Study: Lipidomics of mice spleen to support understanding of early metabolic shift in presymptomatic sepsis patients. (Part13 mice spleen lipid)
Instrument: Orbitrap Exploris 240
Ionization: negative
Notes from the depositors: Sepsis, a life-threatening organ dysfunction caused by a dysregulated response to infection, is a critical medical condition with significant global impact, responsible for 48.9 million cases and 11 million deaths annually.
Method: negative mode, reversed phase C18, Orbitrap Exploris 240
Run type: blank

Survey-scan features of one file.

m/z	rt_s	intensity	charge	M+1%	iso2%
206.994	1210	5.0e4	-	-	-
986.795	1210	2.6e4	-	-	-
455.862	1210	2.5e4	-	-	-
586.811	1210	2.4e4	-	-	-
405.268	1210	2.3e4	-	-	-
488.886	1210	2.1e4	-	-	-
769.796	1210	3.6e4	-	-	-
452.884	1210	3.3e4	-	-	-
629.828	1210	3.2e4	-	-	-
316.874	1210	2.9e4	-	-	-
773.808	1210	2.7e4	-	-	-
222.878	1210	2.2e4	-	-	-
417.899	1211	3.6e4	-	-	-
380.159	1211	2.5e4	-	-	-
803.831	1211	2.5e4	-	-	-
383.143	1212	3.9e4	-	-	-
934.782	1212	3.8e4	1	85	-
436.895	1212	3.0e4	-	-	-
475.857	1212	3.0e4	-	-	-
654.800	1212	2.4e4	-	-	-
345.171	1212	2.3e4	-	-	-
422.230	1212	3.2e4	-	-	-
669.790	1212	2.4e4	-	-	-
591.838	1213	2.8e4	-	-	-
655.815	1213	2.7e4	-	-	-
756.821	1213	2.6e4	-	-	-
733.831	1213	2.4e4	-	-	-
265.886	1213	2.3e4	-	-	-
604.196	1213	2.2e4	-	-	-
349.944	1214	2.8e4	-	-	-
390.880	1214	3.9e4	-	-	-
651.106	1214	3.3e4	-	-	-
372.903	1214	2.9e4	-	-	-
241.946	1214	2.9e4	-	-	-
316.936	1214	2.9e4	-	-	-
339.914	1214	2.4e4	-	-	-
699.810	1214	2.3e4	-	-	-
665.121	1214	2.3e4	-	-	-
688.832	1214	2.3e4	-	-	-
433.128	1214	2.2e4	-	-	-
420.899	1215	3.2e4	-	-	-
359.875	1215	3.0e4	-	-	-
722.785	1215	2.9e4	-	-	-
793.801	1215	2.5e4	-	-	-
633.821	1216	4.1e4	-	-	-
696.782	1216	4.0e4	-	-	-
381.958	1216	3.1e4	-	-	-
498.784	1216	2.9e4	-	-	-
656.812	1216	2.8e4	-	-	-
701.808	1216	2.8e4	-	-	-
521.854	1216	2.6e4	-	-	-
273.918	1216	3.0e4	-	-	-
587.826	1216	2.7e4	-	-	-
513.169	1216	2.5e4	-	-	-
413.041	1216	2.4e4	-	-	-
506.862	1216	2.2e4	-	-	-
833.791	1216	2.2e4	-	-	-
443.897	1216	2.1e4	-	-	-
254.917	1217	2.3e4	-	-	-
242.176	1217	2.2e4	-	-	-
721.803	1217	4.3e4	-	-	-
735.844	1217	3.4e4	-	-	-
449.312	1217	3.3e4	-	-	-
351.942	1217	2.7e4	-	-	-
857.779	1217	2.4e4	-	-	-
612.849	1217	2.3e4	-	-	-
440.890	1218	3.6e4	-	-	-
295.955	1218	3.4e4	-	-	-
318.937	1218	2.9e4	-	-	-
254.101	1218	2.5e4	-	-	-
620.843	1218	2.3e4	-	-	-
288.936	1218	2.2e4	-	-	-
515.904	1218	2.2e4	-	-	-
520.872	1219	4.0e4	-	-	-
396.146	1219	3.1e4	-	-	-
494.244	1219	2.1e4	-	-	-
363.942	1219	3.5e4	-	-	-
847.812	1219	3.5e4	-	-	-
722.784	1219	2.8e4	-	-	-
344.997	1219	2.8e4	-	-	-
250.145	1219	2.7e4	-	-	-
245.893	1219	2.5e4	-	-	-
248.969	1219	2.4e4	-	-	-
547.957	1219	2.3e4	-	-	-
511.884	1219	2.3e4	-	-	-
508.877	1219	2.1e4	-	-	-
653.817	1220	4.5e4	-	-	-
618.221	1220	2.7e4	-	-	-
654.798	1221	3.2e4	-	-	-
666.060	1221	3.1e4	-	-	-
486.903	1221	3.2e4	-	-	-
692.850	1221	3.1e4	-	-	-
588.825	1221	2.5e4	-	-	-
447.918	1221	2.4e4	-	-	-
433.128	1221	2.4e4	-	-	-
475.858	1221	2.2e4	-	-	-
664.828	1222	4.2e4	-	-	-
209.834	1222	3.3e4	-	-	-
728.828	1222	3.0e4	-	-	-
380.159	1222	2.9e4	-	-	-
543.162	1222	2.4e4	-	-	-
701.809	1223	3.6e4	-	-	-
422.230	1223	3.1e4	-	-	-
492.821	1223	2.9e4	-	-	-
651.878	1223	2.6e4	-	-	-
271.228	1223	2.5e4	-	-	-
596.840	1223	4.3e4	-	-	-
252.997	1223	3.5e4	-	-	-
732.815	1223	3.3e4	-	-	-
437.892	1223	3.2e4	-	-	-
352.853	1224	2.9e4	-	-	-
232.932	1224	2.8e4	-	-	-
340.899	1224	2.6e4	-	-	-
247.890	1224	2.1e4	-	-	-
274.982	1225	3.4e4	-	-	-
622.878	1225	3.3e4	-	-	-
842.787	1225	3.1e4	-	-	-
286.922	1225	2.1e4	-	-	-
657.889	1225	3.6e4	-	-	-
402.885	1225	3.2e4	-	-	-
273.918	1225	2.9e4	-	-	-
484.833	1225	2.8e4	-	-	-
227.967	1225	2.8e4	-	-	-
400.926	1225	2.6e4	-	-	-
690.865	1225	2.2e4	-	-	-
769.796	1226	3.4e4	-	-	-
524.866	1226	2.9e4	-	-	-
556.816	1226	2.6e4	-	-	-
589.841	1226	2.4e4	-	-	-
521.855	1226	2.3e4	-	-	-
935.795	1227	3.2e4	-	-	-
528.852	1227	3.0e4	-	-	-
647.860	1227	2.3e4	-	-	-
656.813	1227	3.0e4	-	-	-
770.865	1227	2.6e4	-	-	-
221.903	1227	2.4e4	-	-	-
655.817	1228	3.5e4	-	-	-
520.838	1228	2.5e4	-	-	-
657.828	1229	2.4e4	-	-	-
346.018	1229	2.2e4	-	-	-
488.828	1229	3.4e4	-	-	-
514.164	1229	3.4e4	-	-	-
680.836	1229	2.9e4	-	-	-
792.786	1229	2.9e4	-	-	-
851.756	1229	2.6e4	-	-	-
561.840	1230	4.0e4	-	-	-
688.832	1230	2.8e4	-	-	-
254.917	1230	2.5e4	-	-	-
796.811	1230	2.4e4	-	-	-
258.916	1231	5.3e4	-	-	-
462.879	1231	5.1e4	-	-	-
530.867	1231	5.1e4	-	-	-
384.862	1231	5.0e4	-	-	-
418.915	1231	4.5e4	-	-	-
856.764	1231	4.1e4	-	-	-
386.860	1231	2.8e4	-	-	-
587.826	1231	2.7e4	-	-	-
618.222	1231	2.5e4	-	-	-
358.860	1231	2.1e4	-	-	-
252.927	1231	3.3e4	-	-	-
490.824	1231	2.3e4	-	-	-
679.819	1232	4.3e4	-	-	-
282.941	1232	3.2e4	-	-	-
383.865	1232	2.8e4	-	-	-
478.944	1232	2.7e4	-	-	-
394.175	1232	2.6e4	-	-	-
318.937	1232	2.3e4	-	-	-
628.795	1233	3.4e4	-	-	-
581.526	1233	4.3e4	-	-	-
784.829	1233	3.6e4	-	-	-
244.895	1233	3.5e4	-	-	-
622.877	1233	3.5e4	-	-	-
654.798	1233	3.1e4	-	-	-
908.778	1233	2.9e4	-	-	-
440.889	1233	2.8e4	-	-	-
583.891	1233	2.5e4	-	-	-
203.941	1234	4.6e4	-	-	-
692.849	1234	3.3e4	-	-	-
733.830	1234	3.1e4	-	-	-
503.141	1234	3.1e4	-	-	-
604.196	1234	3.1e4	-	-	-
722.786	1234	2.9e4	-	-	-
795.800	1234	2.4e4	-	-	-
427.862	1234	2.4e4	-	-	-
912.789	1235	4.0e4	-	-	-
924.752	1235	3.5e4	-	-	-
349.944	1235	3.2e4	-	-	-
228.963	1235	3.0e4	-	-	-
656.850	1235	2.6e4	-	-	-
449.855	1235	4.8e4	-	-	-
522.195	1235	3.4e4	-	-	-
508.878	1235	3.0e4	-	-	-
484.834	1235	2.9e4	-	-	-
378.276	1235	2.7e4	-	-	-
206.942	1236	4.9e4	-	-	-
599.870	1236	4.3e4	-	-	-
543.873	1236	3.1e4	-	-	-
241.946	1236	3.1e4	-	-	-
626.253	1236	2.9e4	-	-	-
697.815	1236	2.7e4	-	-	-
694.785	1237	4.1e4	-	-	-
310.905	1237	3.8e4	-	-	-
629.828	1237	3.5e4	-	-	-
560.808	1237	3.2e4	-	-	-
922.816	1237	3.0e4	-	-	-
727.813	1237	2.9e4	-	-	-
929.779	1237	2.2e4	-	-	-
732.816	1237	3.9e4	-	-	-
561.841	1237	3.5e4	-	-	-
463.896	1237	3.5e4	-	-	-
665.121	1237	2.9e4	-	-	-
762.771	1237	2.9e4	-	-	-
250.965	1237	2.8e4	-	-	-
724.796	1237	2.7e4	-	-	-
506.861	1237	2.4e4	-	-	-
410.812	1237	2.4e4	-	-	-
236.930	1238	3.4e4	-	-	-
773.808	1238	3.2e4	-	-	-
495.849	1238	2.7e4	-	-	-
535.288	1238	2.7e4	-	-	-
417.899	1238	3.3e4	-	-	-
521.854	1238	2.8e4	-	-	-
247.983	1238	2.5e4	-	-	-
447.143	1239	5.4e4	-	-	-
239.068	1239	3.5e4	-	-	-
705.821	1239	3.2e4	-	-	-
842.787	1239	2.9e4	-	-	-
318.953	1239	2.3e4	-	-	-
611.833	1240	4.4e4	-	-	-
565.834	1240	4.3e4	-	-	-
515.132	1240	4.1e4	-	-	-
766.785	1240	3.0e4	-	-	-
631.824	1240	2.8e4	-	-	-
620.810	1240	2.7e4	-	-	-
925.766	1240	2.7e4	-	-	-
611.861	1240	2.7e4	-	-	-
870.804	1240	2.6e4	-	-	-
488.886	1240	2.3e4	-	-	-
353.200	1240	2.2e4	-	-	-
209.080	1241	4.7e4	-	-	-
588.826	1241	3.9e4	-	-	-
396.146	1241	2.9e4	-	-	-
795.800	1241	2.6e4	-	-	-
281.950	1242	3.8e4	-	-	-
328.903	1242	2.2e4	-	-	-
400.926	1242	2.1e4	-	-	-
257.919	1242	4.6e4	-	-	-
591.838	1242	3.1e4	-	-	-
274.982	1242	2.8e4	-	-	-
642.837	1242	2.7e4	-	-	-
227.967	1242	2.4e4	-	-	-
665.844	1243	4.6e4	-	-	-
369.904	1243	3.9e4	-	-	-
725.878	1243	3.5e4	-	-	-
944.808	1243	2.9e4	-	-	-
586.811	1243	2.7e4	-	-	-
245.893	1243	2.5e4	-	-	-
597.856	1244	4.7e4	-	-	-
612.849	1244	3.7e4	-	-	-
370.886	1244	3.4e4	-	-	-
609.557	1244	3.2e4	-	-	-
475.858	1244	2.9e4	-	-	-
1013.812	1244	2.1e4	-	-	-
497.846	1244	4.1e4	-	-	-
554.891	1244	3.5e4	-	-	-
543.162	1244	3.4e4	-	-	-
733.830	1244	3.3e4	-	-	-
250.145	1244	2.7e4	-	-	-
618.222	1244	2.7e4	-	-	-
852.817	1244	2.5e4	-	-	-
383.865	1244	2.4e4	-	-	-
660.840	1244	2.3e4	-	-	-
747.806	1245	4.3e4	-	-	-
344.135	1245	3.7e4	-	-	-
513.169	1245	2.2e4	-	-	-
489.214	1246	3.5e4	-	-	-
475.175	1246	3.5e4	-	-	-
369.127	1246	3.3e4	-	-	-
934.780	1246	3.1e4	-	-	-
460.865	1246	2.7e4	-	-	-
393.894	1246	5.5e4	-	-	-
366.874	1246	5.1e4	-	-	-
440.890	1246	3.6e4	-	-	-
657.828	1246	3.4e4	-	-	-
449.312	1246	3.0e4	-	-	-
390.880	1247	4.1e4	-	-	-
352.853	1247	2.9e4	-	-	-
637.834	1247	2.5e4	-	-	-
870.804	1248	2.6e4	-	-	-
521.854	1248	2.6e4	-	-	-
444.939	1248	3.6e4	-	-	-
560.808	1248	3.6e4	-	-	-
492.821	1248	3.2e4	-	-	-
478.944	1248	3.2e4	-	-	-
286.922	1248	2.5e4	-	-	-
651.106	1248	2.5e4	-	-	-
986.793	1248	2.4e4	-	-	-
316.909	1248	2.2e4	-	-	-
944.810	1249	3.0e4	-	-	-
791.793	1249	2.9e4	-	-	-
678.805	1249	2.4e4	-	-	-
544.861	1249	2.1e4	-	-	-
790.774	1250	2.9e4	-	-	-
265.886	1250	2.8e4	-	-	-
841.796	1250	2.6e4	-	-	-
597.134	1250	4.4e4	-	-	-
478.390	1250	3.2e4	-	-	-
258.916	1250	2.6e4	-	-	-
569.846	1250	2.5e4	-	-	-
381.958	1251	3.3e4	-	-	-
315.041	1252	5.1e4	-	-	-
554.214	1252	3.8e4	-	-	-
628.795	1252	2.6e4	-	-	-
451.852	1252	2.6e4	-	-	-
642.774	1252	2.4e4	-	-	-
422.896	1252	2.2e4	-	-	-
460.865	1252	2.2e4	-	-	-
516.827	1252	4.0e4	-	-	-
622.878	1252	3.7e4	-	-	-
228.846	1252	2.5e4	-	-	-
563.837	1252	2.1e4	-	-	-
429.859	1253	4.8e4	-	-	-
589.841	1253	3.3e4	-	-	-
461.881	1254	4.3e4	-	-	-
486.903	1254	3.5e4	-	-	-
846.736	1254	2.8e4	-	-	-
778.749	1254	2.3e4	-	-	-
368.907	1254	4.2e4	-	-	-
244.895	1254	3.7e4	-	-	-
302.899	1254	3.3e4	-	-	-
520.872	1254	3.1e4	-	-	-
316.875	1255	2.8e4	-	-	-
383.865	1255	2.2e4	-	-	-
626.798	1256	3.6e4	-	-	-
724.800	1256	2.8e4	-	-	-
221.842	1256	2.6e4	-	-	-
318.937	1256	2.6e4	-	-	-
339.913	1256	2.5e4	-	-	-
633.821	1256	4.6e4	-	-	-
493.852	1257	5.5e4	-	-	-
789.790	1257	4.2e4	-	-	-
561.840	1257	4.2e4	-	-	-
546.182	1257	3.7e4	-	-	-
652.802	1258	5.8e4	-	-	-
584.814	1258	5.7e4	-	-	-
425.865	1258	5.3e4	-	-	-
216.937	1258	4.6e4	-	-	-
444.940	1258	4.1e4	-	-	-
774.799	1258	3.8e4	-	-	-
461.881	1258	3.4e4	-	-	-
434.862	1259	5.8e4	-	-	-
354.909	1260	5.0e4	-	-	-
243.955	1260	4.7e4	-	-	-
420.899	1260	4.4e4	-	-	-
931.773	1260	5.8e4	-	-	-
983.787	1260	5.7e4	-	-	-
626.859	1260	5.2e4	-	-	-
694.846	1260	4.5e4	-	-	-
785.775	1260	4.0e4	-	-	-
596.839	1261	5.1e4	-	-	-
303.913	1261	4.7e4	-	-	-
707.844	1261	4.7e4	-	-	-
600.853	1261	5.7e4	-	-	-
810.838	1262	5.8e4	-	-	-
667.854	1262	4.9e4	-	-	-
599.868	1262	4.2e4	-	-	-
610.827	1263	5.6e4	-	-	-
748.871	1263	4.8e4	-	-	-
682.883	1263	4.5e4	-	-	-
523.849	1263	4.2e4	-	-	-
906.781	1263	5.9e4	-	-	-
841.796	1263	5.6e4	-	-	-
311.944	1263	4.5e4	-	-	-
990.742	1263	4.4e4	-	-	-
1042.750	1264	5.1e4	-	-	-
474.854	1264	4.9e4	-	-	-
983.726	1264	4.8e4	-	-	-
410.933	1264	3.9e4	-	-	-
494.897	1264	2.8e4	-	-	-
740.785	1265	5.3e4	-	-	-
672.799	1265	5.1e4	-	-	-
624.803	1265	3.8e4	-	-	-
668.842	1265	5.3e4	-	-	-
1058.726	1265	4.9e4	-	-	-
822.811	1265	3.2e4	-	-	-
354.909	1265	3.0e4	-	-	-
922.755	1266	5.1e4	-	-	-
838.789	1266	4.7e4	-	-	-
200.859	1266	4.5e4	-	-	-
243.955	1266	3.0e4	-	-	-
702.814	1267	5.1e4	-	-	-
984.725	1267	4.6e4	-	-	-
406.865	1267	3.2e4	-	-	-
260.873	1267	3.0e4	-	-	-
926.757	1267	2.8e4	-	-	-
618.846	1267	2.7e4	-	-	-
546.844	1267	2.1e4	-	-	-
556.816	1267	5.0e4	-	-	-
391.887	1267	4.9e4	-	-	-
636.824	1268	2.7e4	-	-	-
